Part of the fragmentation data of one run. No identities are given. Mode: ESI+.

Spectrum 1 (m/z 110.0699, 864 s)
97.0115	6
100.0122	2
100.9479	6
110.0707	100

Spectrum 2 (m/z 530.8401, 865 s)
90.9753	6
158.9640	28
226.9495	100
309.9010	5
311.0103	4
326.8723	4
362.9274	11
462.7434	4
465.0311	5
528.3054	4

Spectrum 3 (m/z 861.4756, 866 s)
270.9887	4
323.1905	3
329.0250	4
430.9122	3
456.8472	2
583.2455	12
585.2440	2
605.2324	8
606.2330	2
861.4772	100

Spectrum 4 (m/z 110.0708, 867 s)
109.0749	42
110.0277	7
110.0692	100
110.0934	4

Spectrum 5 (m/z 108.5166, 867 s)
107.9627	45
108.0459	33
108.0814	100
108.5192	65

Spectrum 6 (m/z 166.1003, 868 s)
120.9701	4
124.0858	22
125.0808	22
126.1017	7
141.0620	8
141.9515	7
148.0853	26
149.0803	11
166.0993	100

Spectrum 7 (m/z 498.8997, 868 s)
90.9744	16
158.9627	58
162.9973	9
184.8895	7
206.8892	8
226.9499	100
294.9334	7
362.9231	43
430.9105	29
460.1119	8

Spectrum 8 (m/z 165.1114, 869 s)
94.0625	9
117.9588	9
123.0909	10
124.0886	39
125.0712	8
125.0976	8
126.0818	11
135.1068	11
148.0879	10
165.1089	100

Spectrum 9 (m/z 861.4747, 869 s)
226.9471	3
329.0203	7
335.2657	4
420.8808	3
583.2524	14
584.2578	6
605.2361	18
606.2379	5
662.7883	3
861.4777	100

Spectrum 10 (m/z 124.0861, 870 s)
83.0600	1
124.0861	100

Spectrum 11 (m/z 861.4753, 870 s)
226.9463	3
270.9867	8
323.1973	2
329.0261	4
583.2499	8
604.7906	2
605.2401	11
606.2346	3
607.2274	3
861.4732	100

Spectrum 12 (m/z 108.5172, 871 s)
82.0634	100

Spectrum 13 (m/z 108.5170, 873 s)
108.0557	61
108.0837	100
108.5173	37

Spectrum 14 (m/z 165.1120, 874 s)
83.0609	9
108.0887	8
110.0864	9
123.0903	14
124.0805	12
137.1002	7
147.0924	15
148.0877	14
150.0782	14
165.1104	100

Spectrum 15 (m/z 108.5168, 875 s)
107.9680	11
108.0799	100

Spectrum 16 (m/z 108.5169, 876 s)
98.9469	68
108.5160	100

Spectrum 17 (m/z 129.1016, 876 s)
87.0902	33
118.9713	7
129.0997	100

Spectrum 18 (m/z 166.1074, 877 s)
80.0370	48
98.0944	48
121.1021	57
123.0408	63
123.0877	46
124.0786	68
131.9677	57
135.9652	76
148.0870	43
150.0847	100

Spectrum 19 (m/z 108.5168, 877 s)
98.0136	85
98.9513	97
106.0155	100

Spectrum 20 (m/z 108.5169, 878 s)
88.0049	14
89.0077	11
97.0091	11
98.0129	100
99.0147	9
99.8895	5
106.0157	21
107.0136	7

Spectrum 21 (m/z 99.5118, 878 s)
74.9363	3
83.9958	2
88.0042	25
91.0053	3
92.9554	5
94.0006	3
96.0091	3
96.9800	3
97.0089	100
98.0064	18

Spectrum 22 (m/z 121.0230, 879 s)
78.9293	100
80.9293	71
95.9477	79
100.0126	66
103.8668	53
109.0218	64
112.9677	59
114.9786	53
118.0201	81
118.9656	57

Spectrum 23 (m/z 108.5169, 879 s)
85.0068	5
86.0085	10
87.0040	56
96.0090	52
97.0083	16
98.0130	100
100.0095	6
100.0278	6
105.0113	11
106.0151	12

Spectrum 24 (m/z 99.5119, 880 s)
74.9354	6
87.0036	9
88.0034	45
89.9992	3
96.0075	9
96.9051	2
96.9683	2
97.0091	100
98.0067	20

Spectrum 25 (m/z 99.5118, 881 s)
79.0001	9
79.0172	10
87.0041	31
88.0040	39
88.0238	7
89.0008	21
90.9458	9
96.0097	18
97.0083	100
98.0068	26

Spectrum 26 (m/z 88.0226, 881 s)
86.0070	100

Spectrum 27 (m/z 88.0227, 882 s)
77.9979	100
84.0018	48
86.0049	98
88.0201	39

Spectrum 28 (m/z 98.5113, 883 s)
84.0027	6
86.0088	17
87.0040	75
87.0473	5
88.0020	9
88.0221	10
90.9455	5
95.0107	7
96.0084	100
97.0070	14

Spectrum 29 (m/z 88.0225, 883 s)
77.9986	100
86.0045	15

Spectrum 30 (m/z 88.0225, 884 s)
77.0015	14
77.9987	100
86.0055	82

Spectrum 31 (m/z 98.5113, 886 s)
77.9988	4
86.0063	7
87.0030	100
90.0072	2
90.9464	4
95.0118	5
96.0087	96
97.0097	4

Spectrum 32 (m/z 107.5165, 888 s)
86.0057	100
95.0104	24
95.0263	15
96.0092	12
97.9496	9
98.9500	11
104.0194	15

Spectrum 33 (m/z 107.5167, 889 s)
86.0056	100
87.0041	71
90.9476	17
94.9946	8
95.0104	25
96.0105	24
97.9477	17
99.1020	8
104.0341	42
105.0149	21

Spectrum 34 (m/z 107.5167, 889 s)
77.0191	15
80.9499	11
86.0058	100
95.0097	54
95.0323	9
96.0088	18
97.0130	19
98.0162	10
98.9501	11
104.0172	8

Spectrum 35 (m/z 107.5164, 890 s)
77.0031	11
79.0218	14
86.0061	90
86.1100	12
87.0003	18
88.0046	16
90.9480	9
95.0113	100
97.0059	12
99.0038	11

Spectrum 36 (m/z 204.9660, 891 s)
143.9951	36
154.1914	26
160.0154	84
162.9502	32
172.0219	68
175.0484	37
181.9779	26
186.9488	38
192.0365	100
204.9644	77

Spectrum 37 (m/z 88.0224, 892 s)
77.9998	91
86.0075	100

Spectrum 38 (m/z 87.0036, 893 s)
86.0075	100
86.0937	38
87.0087	71

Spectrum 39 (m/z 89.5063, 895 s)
77.9976	4
86.0066	6
87.0034	100

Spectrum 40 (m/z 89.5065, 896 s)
77.9994	6
86.0063	2
87.0035	100

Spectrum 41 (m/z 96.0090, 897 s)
86.0054	10
87.0043	100
90.9489	7
96.0084	45

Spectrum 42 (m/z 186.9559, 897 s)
90.9473	23
116.9717	30
118.9429	41
123.9444	22
135.9433	33
145.9318	32
159.9682	25
163.9395	92
181.9512	100
184.9699	25

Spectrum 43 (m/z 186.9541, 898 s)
114.9706	23
117.9822	17
119.9521	21
119.9748	16
135.9428	26
136.9531	12
145.9267	15
146.9623	17
163.9374	38
181.9507	100

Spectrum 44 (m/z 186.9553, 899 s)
105.9328	23
114.9698	34
118.9427	43
119.9509	34
128.9501	22
135.9437	43
145.9278	28
153.9566	33
163.9391	88
181.9512	100

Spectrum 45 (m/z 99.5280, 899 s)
77.9995	8
86.0066	6
87.0036	100
88.0073	4
88.9512	5
90.9466	21
91.9473	5
95.0114	11
96.0091	60
97.0110	7

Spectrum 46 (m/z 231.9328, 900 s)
92.0572	14
160.9527	15
175.0378	12
176.0412	16
188.9666	16
204.1281	14
208.0640	15
210.9266	15
228.9353	11
230.0914	100

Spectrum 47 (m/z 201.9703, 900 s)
90.9459	23
114.9710	74
128.9495	71
135.9460	40
146.9599	52
158.9613	77
163.9444	18
176.9728	100
177.9619	16
199.9959	40

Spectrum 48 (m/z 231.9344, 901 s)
146.1062	17
160.0428	17
176.0379	13
185.0616	13
188.0502	11
188.0766	11
206.9681	12
209.9493	23
226.9470	17
230.0882	100

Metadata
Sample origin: Citrus sinensis
Instrument: maXis 4G
Preparation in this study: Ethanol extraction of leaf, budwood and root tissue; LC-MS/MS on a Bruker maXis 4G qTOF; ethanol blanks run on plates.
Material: Leaf
Extract: ethanol
Strain: Hamlin scion
Dataset: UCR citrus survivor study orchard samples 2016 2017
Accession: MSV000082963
